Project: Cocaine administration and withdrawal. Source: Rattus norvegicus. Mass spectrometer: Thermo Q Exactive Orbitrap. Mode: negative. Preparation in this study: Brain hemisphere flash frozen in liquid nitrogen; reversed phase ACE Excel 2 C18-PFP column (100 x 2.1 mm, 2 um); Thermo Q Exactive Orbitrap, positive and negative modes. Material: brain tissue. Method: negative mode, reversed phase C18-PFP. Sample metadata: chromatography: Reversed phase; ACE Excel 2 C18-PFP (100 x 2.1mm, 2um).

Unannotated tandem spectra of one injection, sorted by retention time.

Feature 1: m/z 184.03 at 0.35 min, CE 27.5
1) 138.99 <100>
2) 165.03 <91>
3) 88.99 <85>
4) 109.03 <17>
5) 123.12 <16>
6) 163.13 <15>
7) 112.95 <14>
8) 165.99 <13>
9) 154.74 <10>
10) 140.02 <9>
11) 124.84 <9>
12) 97.78 <9>
13) 175.48 <8>
14) 101.02 <7>
15) 57.13 <6>
16) 68.94 <6>
17) 151.11 <5>
18) 167.15 <5>
19) 141.14 <5>
20) 156.30 <4>
21) 93.10 <4>
22) 101.95 <4>

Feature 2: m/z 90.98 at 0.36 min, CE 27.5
1) 90.86 <100>
2) 59.01 <6>
3) 70.92 <6>
4) 88.94 <2>

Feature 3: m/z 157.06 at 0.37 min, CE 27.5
1) 157.01 <100>
2) 113.01 <12>
3) 138.90 <10>
4) 95.11 <2>
5) 137.85 <2>
6) 70.94 <1>
7) 101.04 <1>
8) 112.04 <1>
9) 140.07 <1>

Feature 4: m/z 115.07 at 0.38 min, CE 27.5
1) 114.89 <100>
2) 70.98 <2>
3) 96.96 <1>

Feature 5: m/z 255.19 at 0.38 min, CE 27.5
1) 236.88 <100>
2) 255.15 <28>
3) 211.15 <21>
4) 236.24 <19>
5) 238.12 <10>
6) 163.09 <7>
7) 193.20 <7>
8) 183.03 <6>
9) 246.56 <6>
10) 212.14 <4>
11) 249.70 <4>
12) 192.13 <3>
13) 210.36 <3>
14) 233.88 <3>
15) 209.07 <3>
16) 166.26 <3>
17) 225.91 <3>
18) 253.56 <3>
19) 223.20 <2>
20) 184.10 <2>
21) 113.07 <2>
22) 106.85 <2>

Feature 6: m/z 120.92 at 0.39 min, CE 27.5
1) 120.95 <100>
2) 77.04 <4>

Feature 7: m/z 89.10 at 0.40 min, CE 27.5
1) 88.88 <100>

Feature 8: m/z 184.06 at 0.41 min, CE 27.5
1) 138.97 <100>
2) 164.98 <65>
3) 88.92 <45>
4) 140.03 <25>
5) 108.88 <23>
6) 141.01 <23>
7) 112.97 <15>
8) 166.98 <12>
9) 124.94 <10>
10) 57.08 <7>
11) 68.82 <6>
12) 123.23 <6>
13) 155.00 <5>
14) 101.23 <5>
15) 121.11 <5>
16) 98.04 <4>
17) 67.93 <3>
18) 96.07 <3>
19) 123.99 <3>
20) 137.97 <3>
21) 78.85 <3>
22) 127.36 <3>

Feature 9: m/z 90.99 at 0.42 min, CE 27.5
1) 91.01 <100>
2) 70.96 <7>
3) 59.03 <5>
4) 88.97 <2>

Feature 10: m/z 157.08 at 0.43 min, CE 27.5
1) 157.03 <100>
2) 139.01 <8>
3) 113.09 <6>
4) 110.93 <2>
5) 112.03 <1>
6) 128.10 <1>
7) 94.93 <1>
8) 138.17 <1>
9) 140.09 <1>
10) 98.90 <1>
11) 130.87 <1>
12) 116.93 <1>

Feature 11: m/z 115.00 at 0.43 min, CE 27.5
1) 114.98 <100>
2) 70.99 <2>
3) 96.99 <1>

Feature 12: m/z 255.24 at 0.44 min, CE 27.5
1) 236.86 <100>
2) 236.05 <21>
3) 238.00 <20>
4) 255.42 <14>
5) 245.95 <14>
6) 211.04 <10>
7) 232.92 <10>
8) 171.09 <9>
9) 244.87 <8>
10) 197.06 <6>
11) 212.27 <4>
12) 231.93 <4>
13) 207.14 <4>
14) 209.95 <4>
15) 137.19 <3>
16) 195.24 <3>
17) 185.14 <3>
18) 182.10 <2>
19) 226.26 <2>
20) 238.69 <2>
21) 253.71 <2>
22) 192.34 <2>

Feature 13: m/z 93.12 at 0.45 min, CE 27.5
1) 93.03 <100>
2) 92.07 <2>

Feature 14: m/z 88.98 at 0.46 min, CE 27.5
1) 88.95 <100>

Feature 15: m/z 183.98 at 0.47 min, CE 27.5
1) 165.11 <100>
2) 139.08 <79>
3) 89.09 <62>
4) 140.14 <36>
5) 150.92 <30>
6) 109.05 <28>
7) 113.01 <15>
8) 142.65 <12>
9) 153.08 <11>
10) 100.88 <10>
11) 96.87 <9>
12) 56.95 <9>
13) 167.80 <8>
14) 136.97 <7>
15) 68.91 <7>
16) 111.08 <7>
17) 109.67 <6>
18) 123.91 <6>
19) 91.23 <5>
20) 59.81 <5>
21) 140.93 <5>
22) 155.15 <5>

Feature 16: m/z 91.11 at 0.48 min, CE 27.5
1) 90.96 <100>
2) 70.88 <6>
3) 59.04 <4>
4) 88.91 <2>

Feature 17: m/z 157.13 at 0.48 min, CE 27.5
1) 157.01 <100>
2) 139.02 <6>
3) 112.68 <4>
4) 111.27 <2>
5) 138.11 <1>
6) 94.48 <1>
7) 113.40 <1>
8) 128.04 <1>
9) 114.09 <1>
10) 98.05 <1>

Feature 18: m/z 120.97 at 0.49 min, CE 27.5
1) 120.91 <100>
2) 77.00 <2>
3) 93.04 <1>

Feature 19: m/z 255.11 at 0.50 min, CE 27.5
1) 236.97 <100>
2) 255.16 <35>
3) 236.25 <35>
4) 210.99 <28>
5) 238.01 <18>
6) 192.18 <16>
7) 245.97 <11>
8) 239.35 <8>
9) 194.85 <8>
10) 222.69 <7>
11) 234.16 <7>
12) 161.11 <5>
13) 225.09 <5>
14) 136.14 <4>
15) 112.08 <4>
16) 212.00 <4>
17) 166.79 <3>
18) 226.47 <3>
19) 196.48 <3>
20) 159.14 <3>
21) 232.86 <3>
22) 247.01 <3>

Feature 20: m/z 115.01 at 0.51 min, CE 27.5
1) 114.96 <100>
2) 97.07 <1>
3) 71.09 <1>
4) 86.92 <1>

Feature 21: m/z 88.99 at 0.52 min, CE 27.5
1) 88.95 <100>
2) 70.94 <1>

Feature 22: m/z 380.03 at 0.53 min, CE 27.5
1) 282.07 <100>
2) 362.10 <12>
3) 158.98 <11>
4) 336.14 <10>
5) 283.08 <7>
6) 263.92 <4>
7) 180.89 <2>
8) 176.92 <2>
9) 361.06 <2>
10) 292.19 <2>
11) 278.98 <1>

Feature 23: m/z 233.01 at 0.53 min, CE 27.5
1) 144.91 <100>
2) 171.07 <19>
3) 214.91 <5>
4) 126.96 <2>

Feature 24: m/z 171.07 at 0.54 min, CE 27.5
1) 126.95 <100>
2) 171.11 <2>

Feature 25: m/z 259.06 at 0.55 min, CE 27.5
1) 241.00 <100>
2) 96.94 <3>
3) 213.83 <1>

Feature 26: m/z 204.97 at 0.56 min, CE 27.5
1) 124.93 <100>
2) 186.94 <87>
3) 161.03 <9>
4) 186.32 <4>
5) 144.94 <4>
6) 169.01 <2>
7) 125.81 <2>
8) 160.07 <2>
9) 143.09 <2>
10) 177.23 <1>

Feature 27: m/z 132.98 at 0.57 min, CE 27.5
1) 132.91 <100>
2) 114.92 <27>
3) 86.97 <1>
4) 70.98 <1>

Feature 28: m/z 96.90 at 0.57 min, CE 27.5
1) 96.96 <100>
2) 79.01 <1>

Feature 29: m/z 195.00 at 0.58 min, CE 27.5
1) 177.05 <100>
2) 96.85 <4>

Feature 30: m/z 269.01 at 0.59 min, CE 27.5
1) 170.90 <100>
2) 250.98 <3>
3) 96.95 <1>

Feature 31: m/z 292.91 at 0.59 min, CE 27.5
1) 195.05 <100>

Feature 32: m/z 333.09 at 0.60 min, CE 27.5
1) 152.97 <100>
2) 241.07 <63>
3) 153.93 <3>
4) 171.00 <2>
5) 241.97 <2>

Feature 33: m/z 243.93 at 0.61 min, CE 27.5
1) 96.87 <100>
2) 181.78 <87>
3) 145.97 <80>
4) 199.67 <64>
5) 198.51 <8>
6) 180.37 <4>
7) 167.94 <2>
8) 197.65 <2>
9) 128.07 <1>
10) 225.94 <1>

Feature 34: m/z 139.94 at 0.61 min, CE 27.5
1) 78.89 <100>
2) 139.94 <31>

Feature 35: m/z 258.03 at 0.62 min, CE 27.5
1) 171.05 <100>
2) 213.57 <4>
3) 239.03 <4>
4) 195.81 <2>
5) 152.91 <2>
6) 168.06 <1>
7) 240.00 <1>

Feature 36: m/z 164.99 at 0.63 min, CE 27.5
1) 147.01 <100>
2) 129.01 <35>
3) 123.95 <17>
4) 145.92 <12>
5) 164.98 <10>
6) 74.91 <7>
7) 85.03 <3>
8) 98.99 <2>
9) 111.02 <1>
10) 56.98 <1>
11) 120.96 <1>

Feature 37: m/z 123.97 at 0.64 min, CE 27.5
1) 124.08 <100>

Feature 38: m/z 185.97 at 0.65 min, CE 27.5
1) 167.09 <100>
2) 166.16 <65>
3) 168.01 <49>
4) 141.05 <43>
5) 147.05 <39>
6) 148.06 <36>
7) 91.98 <27>
8) 118.04 <23>
9) 124.05 <22>
10) 123.06 <21>
11) 164.93 <17>
12) 92.86 <16>
13) 115.99 <16>
14) 91.05 <14>
15) 149.24 <13>
16) 146.03 <13>
17) 135.06 <13>
18) 121.96 <13>
19) 114.85 <12>
20) 144.93 <8>
21) 120.99 <8>
22) 87.98 <8>

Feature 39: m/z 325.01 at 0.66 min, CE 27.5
1) 144.92 <100>
2) 179.05 <18>
3) 126.95 <4>
4) 160.95 <1>
5) 143.11 <1>
6) 113.05 <1>
7) 118.97 <1>
8) 109.04 <1>

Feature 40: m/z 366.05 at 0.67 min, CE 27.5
1) 178.92 <100>
2) 185.97 <27>
3) 185.03 <25>
4) 276.06 <8>
5) 143.00 <5>
6) 160.84 <4>
7) 184.16 <4>
8) 280.94 <4>
9) 320.80 <4>
10) 305.26 <4>
11) 275.09 <4>
12) 112.92 <4>
13) 281.99 <3>
14) 246.09 <3>
15) 180.09 <3>
16) 311.07 <3>
17) 304.18 <2>
18) 306.03 <2>
19) 131.07 <2>
20) 119.03 <2>
21) 214.00 <2>
22) 271.03 <2>

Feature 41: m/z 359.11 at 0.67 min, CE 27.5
1) 273.83 <100>
2) 272.90 <39>
3) 220.99 <33>
4) 274.93 <24>
5) 178.96 <19>
6) 288.91 <12>
7) 314.21 <11>
8) 297.02 <9>
9) 315.01 <8>
10) 275.92 <8>
11) 242.21 <8>
12) 238.94 <7>
13) 170.96 <7>
14) 208.98 <6>
15) 340.91 <6>
16) 290.19 <5>
17) 127.99 <5>
18) 272.02 <4>
19) 329.15 <4>
20) 236.90 <3>
21) 312.85 <3>
22) 269.09 <3>

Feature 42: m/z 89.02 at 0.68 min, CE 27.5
1) 88.91 <100>
2) 70.87 <16>
3) 58.99 <9>

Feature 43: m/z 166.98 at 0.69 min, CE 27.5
1) 166.92 <100>
2) 123.90 <33>
3) 122.96 <1>
4) 97.01 <1>

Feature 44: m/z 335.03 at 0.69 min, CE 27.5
1) 167.11 <100>

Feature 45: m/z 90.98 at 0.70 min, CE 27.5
1) 90.93 <100>
2) 71.04 <4>
3) 58.99 <3>
4) 89.04 <3>

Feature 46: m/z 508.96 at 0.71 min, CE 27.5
1) 167.11 <100>

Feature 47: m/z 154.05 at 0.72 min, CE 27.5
1) 153.99 <100>
2) 136.00 <19>
3) 137.08 <18>
4) 109.01 <2>
5) 110.06 <2>
6) 93.03 <1>
7) 108.04 <1>
8) 117.95 <1>

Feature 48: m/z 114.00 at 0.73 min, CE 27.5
1) 114.06 <100>

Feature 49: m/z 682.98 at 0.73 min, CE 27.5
1) 341.01 <100>
2) 340.38 <14>
3) 623.03 <11>
4) 503.08 <8>
5) 280.91 <6>
6) 220.97 <4>
7) 323.06 <4>
8) 604.87 <3>
9) 520.89 <3>
10) 622.43 <3>
11) 502.17 <3>
12) 442.86 <2>
13) 592.95 <2>
14) 262.87 <1>
15) 592.29 <1>

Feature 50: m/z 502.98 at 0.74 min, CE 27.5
1) 425.01 <100>
2) 484.94 <72>
3) 280.88 <37>
4) 221.14 <24>
5) 262.99 <18>
6) 341.06 <18>
7) 178.95 <15>
8) 160.99 <13>
9) 442.96 <7>
10) 484.21 <7>
11) 467.00 <5>
12) 400.89 <3>
13) 262.18 <2>
14) 305.18 <2>
15) 328.11 <1>

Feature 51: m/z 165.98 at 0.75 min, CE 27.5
1) 165.98 <100>
2) 123.99 <23>
3) 106.95 <6>
4) 102.10 <2>
5) 148.93 <2>
6) 121.08 <1>

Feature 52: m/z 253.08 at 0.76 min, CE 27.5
1) 178.89 <100>
2) 160.89 <47>
3) 100.91 <38>
4) 142.94 <37>
5) 118.87 <33>
6) 113.07 <28>
7) 88.95 <27>
8) 131.03 <11>
9) 90.93 <11>
10) 150.94 <10>
11) 149.07 <6>
12) 87.03 <5>
13) 125.01 <2>
14) 106.66 <2>
15) 85.05 <2>
16) 130.41 <2>

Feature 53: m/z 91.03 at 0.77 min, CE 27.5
1) 90.92 <100>
2) 70.94 <6>
3) 59.08 <5>
4) 88.90 <3>

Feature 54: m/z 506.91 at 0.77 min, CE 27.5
1) 253.20 <100>

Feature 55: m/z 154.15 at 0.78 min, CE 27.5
1) 154.03 <100>
2) 136.98 <33>
3) 136.01 <28>
4) 109.04 <3>
5) 110.05 <3>
6) 93.01 <2>
7) 138.02 <2>
8) 108.29 <2>
9) 118.00 <2>
10) 71.94 <1>
11) 111.05 <1>

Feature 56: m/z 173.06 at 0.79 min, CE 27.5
1) 130.97 <100>
2) 173.05 <21>
3) 154.99 <7>
4) 155.96 <4>
5) 129.20 <2>
6) 112.95 <2>

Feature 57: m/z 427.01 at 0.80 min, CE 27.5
1) 173.04 <100>
2) 131.06 <6>

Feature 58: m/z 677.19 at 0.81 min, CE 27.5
1) 503.15 <100>
2) 341.16 <53>
3) 424.84 <17>
4) 340.47 <6>
5) 221.08 <4>
6) 280.88 <4>
7) 323.16 <4>
8) 443.04 <3>
9) 383.24 <3>
10) 485.02 <2>
11) 250.31 <1>

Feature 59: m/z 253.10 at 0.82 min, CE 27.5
1) 178.96 <100>
2) 160.91 <79>
3) 100.94 <57>
4) 142.97 <51>
5) 119.03 <38>
6) 88.86 <34>
7) 113.00 <34>
8) 91.01 <21>
9) 151.03 <16>
10) 130.87 <10>
11) 86.92 <7>
12) 207.95 <5>
13) 124.90 <5>
14) 148.95 <4>
15) 150.39 <4>
16) 163.98 <4>
17) 209.07 <4>
18) 235.12 <4>
19) 85.05 <3>
20) 99.00 <3>
21) 159.07 <2>
22) 106.23 <2>

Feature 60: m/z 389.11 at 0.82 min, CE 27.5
1) 372.03 <100>
2) 164.90 <50>
3) 285.04 <36>
4) 327.97 <15>
5) 122.01 <2>
6) 329.04 <2>
7) 345.10 <1>
